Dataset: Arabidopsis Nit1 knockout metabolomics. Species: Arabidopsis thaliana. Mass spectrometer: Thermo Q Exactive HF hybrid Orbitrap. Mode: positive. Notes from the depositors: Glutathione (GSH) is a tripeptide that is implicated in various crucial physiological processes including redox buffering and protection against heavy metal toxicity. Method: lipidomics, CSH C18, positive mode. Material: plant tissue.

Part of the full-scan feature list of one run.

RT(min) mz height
8.08 664.5365 7.2e5
8.08 824.6473 6.1e5
8.08 423.3993 5.8e5
8.09 830.6890 2.9e6
8.09 395.3677 8.7e5
8.09 761.6656 5.3e5
8.10 131.1626 2.3e6
8.10 844.7039 1.1e6
8.11 760.6612 1.2e6
8.11 749.6245 1.1e6
8.11 823.6433 1.0e6
8.11 765.6178 6.8e5
8.11 856.7054 5.4e5
8.11 705.5188 5.3e5
8.12 835.6435 1.1e6
8.13 214.0743 6.4e5
8.14 849.6592 5.4e5
8.15 708.6303 1.4e6
8.16 214.1057 5.4e5
8.17 413.2668 1.7e6
8.17 682.6723 6.7e5
8.17 226.9516 5.4e5
8.18 951.7275 9.8e5
8.18 730.6505 7.8e5
8.18 191.0707 7.3e5
8.18 167.0342 4.9e5
8.19 214.0803 1.6e6
8.21 710.6459 1.4e6
8.21 967.2644 6.7e5
8.21 966.2643 6.6e5
8.21 144.1749 5.8e5
8.24 597.4887 3.6e6
8.24 209.0811 1.1e6
8.24 846.2935 1.0e6
8.24 784.5498 7.2e5
8.24 595.4719 6.9e5
8.24 712.6832 5.4e5
8.24 627.5729 4.9e5
8.25 599.5031 7.7e5
8.26 694.6359 9.3e5
8.27 857.6836 4.2e6
8.27 401.2903 2.7e6
8.27 839.6660 1.9e6
8.27 646.6144 1.1e6
8.27 878.6618 6.3e5
8.27 208.1722 5.3e5
8.27 876.7083 5.1e5
8.30 268.2190 8.5e5
8.30 858.7218 5.3e6
8.30 425.3783 2.9e6
8.30 553.4412 2.5e6
8.30 131.1626 2.1e6
8.30 663.6083 1.7e6
8.30 147.1170 1.2e6
8.30 812.5815 1.2e6
8.30 882.7340 1.2e6
8.30 350.2547 9.9e5
8.30 750.6279 9.8e5
8.30 768.7244 9.3e5
8.30 673.5940 9.0e5
8.30 134.3586 9.0e5
8.30 145.1014 8.3e5
8.30 413.3206 7.4e5
8.30 444.3751 7.0e5
8.30 134.3617 5.9e5
8.30 128.0622 5.8e5
8.30 595.4886 5.7e5
8.30 445.3830 5.3e5
8.30 134.1071 5.1e5
8.31 407.3677 2.8e6
8.31 475.4306 1.2e6
8.32 123.1169 8.0e5
8.32 229.1954 7.8e5
8.32 529.4773 5.7e5
8.32 587.5556 5.4e5
8.32 381.3520 5.3e6
8.32 149.1327 4.9e6
8.32 217.1953 4.7e6
8.32 189.1640 4.2e6
8.32 179.4203 4.2e6
8.32 259.2424 3.9e6
8.32 191.1796 3.9e6
8.32 203.1797 3.6e6
8.32 177.1640 3.5e6
8.32 395.3678 3.5e6
8.32 205.1954 3.5e6
8.32 531.4935 3.3e6
8.32 599.5555 2.8e6
8.32 273.2579 2.7e6
8.32 163.1483 2.6e6
8.32 863.6740 2.6e6
8.32 245.2268 2.5e6
8.32 463.4307 2.5e6
8.32 325.2893 2.5e6
8.32 545.5087 2.5e6
8.32 391.3362 2.5e6
8.32 231.2110 2.3e6
8.32 285.2581 2.3e6
8.32 257.2267 2.3e6
8.32 717.6148 2.2e6
8.32 135.1170 2.2e6
8.32 712.6416 2.0e6
8.32 313.2893 1.9e6
8.32 339.3052 1.8e6
8.32 423.3990 1.8e6
8.32 355.3364 1.7e6
8.32 749.6233 1.7e6
8.32 271.2423 1.6e6
8.32 353.3207 1.6e6
8.32 421.3834 1.5e6
8.32 393.3520 1.4e6
8.32 489.4463 1.4e6
8.32 133.1013 1.4e6
8.32 219.2111 1.2e6
8.32 170.4054 1.1e6
8.32 159.1170 1.0e6
8.32 175.1484 8.9e5
8.32 287.2737 8.7e5
8.32 457.3837 8.6e5
8.32 261.2580 8.5e5
8.32 233.2268 8.2e5
8.32 557.5085 8.0e5
8.32 170.4098 7.7e5
8.32 411.3628 7.3e5
8.32 383.3678 7.1e5
8.32 422.3867 6.9e5
8.32 435.3990 6.8e5
8.32 243.2111 6.8e5
8.32 329.3210 5.9e5
8.32 215.1797 5.5e5
8.32 170.6564 4.9e5
8.33 137.1327 1.4e6
8.33 304.2108 1.4e6
8.33 161.1326 1.4e6
8.33 491.4618 1.3e6
8.33 461.4151 1.2e6
8.33 299.2738 1.0e6
8.33 543.4934 8.3e5
8.33 121.1013 7.3e5
8.34 721.9865 1.0e6
8.34 717.0110 7.2e5
8.34 573.5393 7.0e5
8.34 701.6712 1.1e6
8.34 716.3202 8.8e5
8.35 743.6823 2.1e6
8.35 449.4147 1.6e6
8.35 716.7889 1.6e6
8.35 367.3364 7.8e5
8.35 246.2301 4.9e5
8.36 652.5674 1.7e6
8.36 681.5633 1.0e6
8.36 464.4340 9.8e5
8.36 180.4033 7.3e5
8.37 737.6006 3.7e6
8.37 1037.7636 1.2e6
8.37 779.5853 1.0e6
8.37 784.5494 6.5e5
8.38 698.5893 1.2e6
8.38 132.1385 5.3e5
8.39 214.1019 1.4e6
8.40 981.3253 1.6e6
8.40 981.3725 8.7e5
8.41 1031.2903 2.1e6
8.41 245.0655 2.0e6
8.41 245.5650 1.8e6
8.41 245.3154 1.8e6
8.41 1007.2906 1.6e6
8.41 981.3998 1.2e6
8.41 245.0735 1.2e6
8.41 245.3236 1.1e6
8.41 245.5731 1.0e6
8.41 1051.3585 7.4e5
8.41 965.2557 6.7e5
8.41 1050.3571 6.2e5
8.41 656.5979 5.2e5
8.42 1008.2913 1.7e6
8.42 679.6183 9.3e5
8.42 247.1669 7.1e5
8.43 1024.8035 1.5e6
8.43 1029.7588 8.6e5
8.43 719.6115 1.2e6
8.43 324.2173 1.2e6
8.45 697.6295 1.4e6
8.45 941.6525 3.0e6
8.45 864.7090 1.5e6
8.47 658.6141 1.1e6
8.48 216.1611 5.6e5
8.48 696.6876 2.6e6
8.48 216.4053 5.6e5
8.49 216.1545 9.3e5
8.49 951.7385 8.2e5
8.49 638.5883 7.4e5
8.49 902.5890 5.9e5
8.49 708.6879 5.8e5
8.51 660.6301 9.1e5
8.51 795.6300 2.9e6
8.51 817.6119 2.7e6
8.51 279.1527 8.1e5
8.51 893.7343 7.6e5
8.51 819.6186 5.7e5
8.53 818.6153 1.8e6
8.53 911.6541 6.8e5
8.55 800.7290 1.1e6
8.55 240.2689 8.2e5
8.56 718.6872 3.8e6
8.56 676.6042 6.4e5
8.56 736.6619 6.2e5
8.56 671.5385 5.7e5
8.56 836.7292 7.6e5
8.58 597.4886 1.4e6
8.58 599.5044 1.1e6
8.59 522.5616 9.1e5
8.59 214.1056 5.6e5
8.61 766.6510 3.4e6
8.61 710.6460 2.0e6
8.61 747.6085 7.7e5
8.61 749.6227 7.6e5
8.61 445.3683 6.4e5
8.61 715.6018 8.7e5
8.61 938.7816 6.4e5
8.61 748.6131 6.0e5
8.61 1021.8002 5.2e5
8.62 626.5881 1.5e6
8.63 397.3836 1.2e6
8.64 413.2667 1.7e6
8.65 717.6751 3.1e6
8.65 712.6611 9.8e5
8.65 851.6745 5.4e5
8.66 214.0743 6.3e5
8.67 602.5517 5.6e5
8.68 1016.8465 1.9e6
8.68 670.6358 1.1e6
8.68 675.5900 1.0e6
8.68 792.6126 9.4e5
8.68 878.7243 7.3e5
8.68 635.5984 5.8e5
8.68 383.3679 5.2e5
8.69 734.6459 1.4e6
8.70 214.1021 1.5e6
8.71 439.3941 2.0e6
8.71 772.6139 1.8e6
8.71 739.6014 1.7e6
8.71 191.1069 1.5e6
8.71 421.3834 1.4e6
8.71 277.2167 5.9e5
8.71 533.4365 5.8e5
8.71 601.4985 5.8e5
8.71 423.3997 5.2e5
8.71 397.3111 5.1e5
8.72 750.6314 2.2e6
8.72 718.6838 2.0e6
8.72 789.5952 1.7e6
8.72 920.3126 1.2e6
8.72 151.0756 1.1e6
8.72 395.3678 1.0e6
8.72 295.2273 9.8e5
8.72 749.6236 8.0e5
8.72 205.1227 7.2e5
8.72 192.1632 6.7e5
8.72 633.5978 6.5e5
8.72 395.2948 5.1e5
8.72 477.4462 5.1e5
8.72 160.0759 5.0e5
8.75 691.6036 5.3e5
8.76 636.6454 3.1e6
8.76 675.5855 1.2e6
8.76 634.5569 6.3e5
8.77 680.5989 2.1e6
8.77 367.3364 1.6e6
8.77 409.3835 1.4e6
8.77 862.6181 1.4e6
8.77 639.5121 1.3e6
8.77 415.4304 1.1e6
8.77 704.6355 1.1e6
8.77 1039.7804 1.0e6
8.77 880.6288 8.2e5
8.77 1013.7637 7.9e5
8.77 637.5565 6.4e5
8.77 709.5903 5.6e5
8.77 259.2423 5.1e5
8.80 722.7033 8.1e5
8.80 1034.8246 6.9e5
8.80 840.7088 5.1e5
8.80 209.0811 1.1e6
8.80 1016.8474 1.1e6
8.80 191.0706 9.3e5
8.80 1021.8006 8.7e5
8.80 543.4933 6.4e5
8.81 783.6486 5.1e5
8.83 828.7008 5.9e5
8.83 865.6898 2.5e6
8.83 860.7342 2.4e6
8.83 1017.8499 9.7e5
8.83 782.6462 8.2e5
8.83 395.3678 6.9e5
8.83 722.6666 6.3e5
8.84 1084.3085 1.0e6
8.84 1041.2720 7.0e5
8.84 617.5710 6.0e5
8.85 1055.4318 1.2e6
8.85 264.3283 5.5e5
8.85 1057.4006 5.1e5
8.86 263.8198 1.8e6
8.86 1082.3116 1.8e6
8.86 264.0694 1.7e6
8.86 1105.3100 1.7e6
8.86 263.5697 1.6e6
8.86 616.5672 1.5e6
8.86 1081.3105 1.5e6
8.86 866.7280 1.3e6
8.86 264.3192 1.0e6
8.86 263.8288 9.8e5
8.86 1125.3789 9.4e5
8.86 264.0784 9.4e5
8.86 263.5788 9.1e5
8.86 1040.2748 7.5e5
8.86 1124.3774 7.4e5
8.86 727.6226 5.7e5
8.86 1057.1639 5.6e5
8.86 1042.2760 5.3e5
8.87 131.1626 2.3e6
8.87 1039.2769 6.2e5
8.87 1055.1927 6.2e5
8.87 1085.3073 5.7e5
8.88 871.6795 9.7e5
8.88 279.1528 8.4e5
8.88 674.6455 5.5e5
8.90 704.6355 4.0e6
8.90 397.3835 2.2e6
8.90 409.3835 8.4e5
8.90 279.1415 5.1e5
8.91 131.1626 2.0e6
8.91 708.6303 1.7e6
8.91 713.5856 7.5e5
8.91 599.5044 6.6e5
8.91 806.6283 9.5e5
8.91 962.8194 9.1e5
8.91 920.7699 8.4e5
8.91 919.7506 6.7e5
8.92 882.7348 5.0e5
8.94 913.6697 1.1e6
8.94 764.6358 5.4e5
8.94 543.4936 5.1e5
8.98 216.9231 5.6e5
8.98 901.7424 5.1e5
8.98 226.9516 7.6e5
8.99 413.2668 2.2e6
8.99 940.7982 8.4e5
8.99 744.6667 8.3e5
8.99 611.5565 8.2e5
8.99 945.7539 5.2e5
8.99 896.7882 5.2e5
9.01 214.0804 1.8e6
9.03 130.1617 5.0e5
9.04 1021.8003 1.6e6
9.04 684.6300 5.6e5
9.05 1016.8457 2.3e6
9.05 191.0706 8.6e5
9.05 746.5044 5.6e5
9.05 956.8079 5.3e5
9.06 756.7027 1.7e6
9.07 854.7243 7.0e5
9.07 413.3783 5.5e5
9.08 686.6462 2.0e6
9.09 880.7403 5.7e5
9.09 1043.8431 5.6e5
9.09 1115.3020 5.0e5
9.10 688.6613 1.7e6
9.10 694.6151 7.5e5
9.10 758.6802 7.4e5
9.13 175.1484 5.0e5
9.13 341.3209 2.7e6
9.13 217.1953 2.5e6
9.13 149.1327 2.4e6
9.13 327.3050 2.3e6
9.13 191.1796 2.0e6
9.13 477.4462 2.0e6
9.13 259.2423 1.9e6
9.13 744.6673 1.8e6
9.13 203.1797 1.7e6
9.13 381.3520 1.5e6
9.13 231.2110 1.4e6
9.13 273.2580 1.3e6
9.13 257.2267 1.1e6
9.13 271.2424 9.7e5
9.13 325.2897 9.2e5
9.13 137.1327 8.3e5
9.13 299.2738 8.2e5
9.13 517.4777 7.5e5
9.13 355.3362 7.5e5
9.13 367.3364 7.4e5
9.13 557.5091 6.9e5
9.13 393.3522 6.7e5
9.13 161.1326 6.0e5
9.13 529.4779 5.5e5
9.14 196.1859 3.9e6
9.14 196.4307 3.8e6
9.14 409.3834 2.8e6
9.14 545.5089 2.7e6
9.14 196.4365 2.4e6
